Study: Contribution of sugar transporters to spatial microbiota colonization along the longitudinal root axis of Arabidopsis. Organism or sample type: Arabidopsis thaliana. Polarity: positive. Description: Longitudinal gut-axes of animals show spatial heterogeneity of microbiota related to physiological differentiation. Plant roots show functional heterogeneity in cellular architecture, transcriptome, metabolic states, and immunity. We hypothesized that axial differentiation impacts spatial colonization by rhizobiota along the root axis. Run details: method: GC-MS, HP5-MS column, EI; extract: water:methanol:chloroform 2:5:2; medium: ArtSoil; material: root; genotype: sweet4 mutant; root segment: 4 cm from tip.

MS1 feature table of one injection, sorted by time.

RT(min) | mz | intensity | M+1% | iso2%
12.18 | 101.0 | 3.8e3 | - | -
12.18 | 114.1 | 3.7e3 | - | -
12.18 | 203.1 | 3.2e3 | - | -
12.18 | 205.0 | 2.7e3 | - | -
12.18 | 214.0 | 2.3e3 | - | -
12.18 | 365.1 | 2.0e3 | 22 | -
12.18 | 99.0 | 1.9e3 | - | -
12.18 | 112.0 | 1.9e3 | - | -
12.18 | 216.0 | 1.9e3 | - | -
12.18 | 363.2 | 9.2e3 | - | -
12.18 | 85.0 | 3.2e3 | - | -
12.18 | 202.0 | 3.0e3 | - | -
12.18 | 155.1 | 2.3e3 | - | -
12.18 | 190.0 | 1.8e3 | - | -
12.18 | 219.1 | 5.4e3 | - | -
12.18 | 189.0 | 2.1e3 | - | -
12.18 | 154.0 | 1.7e3 | - | -
12.20 | 173.0 | 1.8e3 | - | -
12.22 | 193.0 | 3.7e3 | 20 | -
12.22 | 282.1 | 2.2e3 | - | -
12.22 | 262.2 | 8.7e3 | 26 | 11
12.22 | 267.1 | 7.4e3 | 26 | 13
12.22 | 223.1 | 5.9e3 | 22 | -
12.25 | 116.0 | 3.0e3 | - | -
12.27 | 145.0 | 2.3e3 | - | -
12.27 | 192.1 | 1.4e4 | - | -
12.27 | 122.1 | 5.5e3 | - | -
12.27 | 93.0 | 4.7e3 | - | -
12.27 | 68.0 | 4.0e3 | - | -
12.27 | 63.0 | 3.0e3 | - | -
12.27 | 153.0 | 1.7e3 | - | -
12.28 | 83.1 | 1.2e4 | - | -
12.28 | 108.1 | 9.0e3 | - | -
12.28 | 97.1 | 8.5e3 | - | -
12.28 | 94.1 | 7.2e3 | - | -
12.28 | 80.0 | 6.6e3 | - | -
12.28 | 136.1 | 6.6e3 | 19 | -
12.28 | 95.1 | 6.1e3 | - | -
12.28 | 170.1 | 6.0e3 | 22 | -
12.28 | 67.0 | 5.5e3 | - | -
12.28 | 62.0 | 4.9e3 | - | -
12.28 | 109.1 | 4.0e3 | - | -
12.28 | 91.0 | 3.9e3 | - | -
12.28 | 121.0 | 2.0e3 | - | -
12.28 | 82.1 | 9.4e3 | - | -
12.28 | 81.0 | 7.0e3 | - | -
12.33 | 216.1 | 9.9e3 | - | -
12.33 | 217.1 | 5.6e3 | - | -
12.33 | 218.1 | 4.8e3 | - | -
12.33 | 114.0 | 3.5e3 | - | -
12.33 | 141.0 | 2.8e3 | - | -
12.33 | 231.1 | 5.7e3 | - | -
12.33 | 303.2 | 4.7e3 | 32 | -
12.33 | 172.0 | 3.0e3 | - | -
12.33 | 213.1 | 2.7e3 | - | -
12.34 | 202.0 | 1.8e3 | - | -
12.34 | 204.1 | 4.9e3 | - | -
12.34 | 333.1 | 3.2e3 | 33 | 25
12.34 | 86.0 | 2.9e3 | - | -
12.35 | 174.1 | 1.5e4 | - | -
12.35 | 175.0 | 3.5e3 | - | -
12.35 | 197.1 | 2.7e3 | - | -
12.35 | 89.0 | 2.4e3 | - | -
12.35 | 229.1 | 1.9e3 | - | -
12.36 | 377.1 | 5.4e3 | 26 | 8
12.37 | 397.2 | 7.6e3 | 31 | 15
12.37 | 84.0 | 2.4e3 | - | -
12.37 | 285.0 | 1.7e3 | - | -
12.37 | 215.0 | 1.9e3 | - | -
12.38 | 246.1 | 1.9e3 | 27 | -
12.38 | 132.0 | 6.1e3 | - | -
12.38 | 129.0 | 5.3e3 | - | -
12.38 | 145.1 | 2.5e3 | - | -
12.38 | 257.2 | 1.3e4 | 22 | -
12.38 | 117.0 | 1.2e4 | - | -
12.40 | 283.0 | 2.1e3 | 27 | -
12.40 | 211.0 | 3.4e3 | - | -
12.44 | 214.1 | 3.2e3 | - | -
12.44 | 323.1 | 1.9e3 | 24 | -
12.46 | 189.1 | 3.8e3 | - | -
12.46 | 403.2 | 2.6e3 | 41 | 24
12.46 | 341.0 | 2.4e3 | - | -
12.47 | 326.1 | 3.5e3 | - | -
12.47 | 66.9 | 2.6e3 | - | -
12.47 | 327.0 | 2.3e3 | - | -
12.48 | 271.0 | 4.4e3 | 22 | 18
12.49 | 232.0 | 1.8e3 | - | -
12.50 | 221.1 | 1.1e4 | 25 | 18
12.50 | 245.1 | 1.3e4 | 26 | 16
12.50 | 281.0 | 8.0e3 | 32 | 24
12.50 | 401.0 | 5.8e3 | 38 | -
12.50 | 205.1 | 3.2e3 | - | -
12.50 | 415.0 | 2.7e3 | - | -
12.50 | 267.0 | 2.3e3 | - | -
12.50 | 231.1 | 4.8e3 | - | -
12.50 | 157.0 | 2.1e3 | - | -
12.55 | 217.1 | 4.3e3 | - | -
12.55 | 243.1 | 3.2e3 | - | -
12.58 | 66.9 | 1.9e3 | - | -
12.63 | 275.1 | 2.2e3 | 24 | -
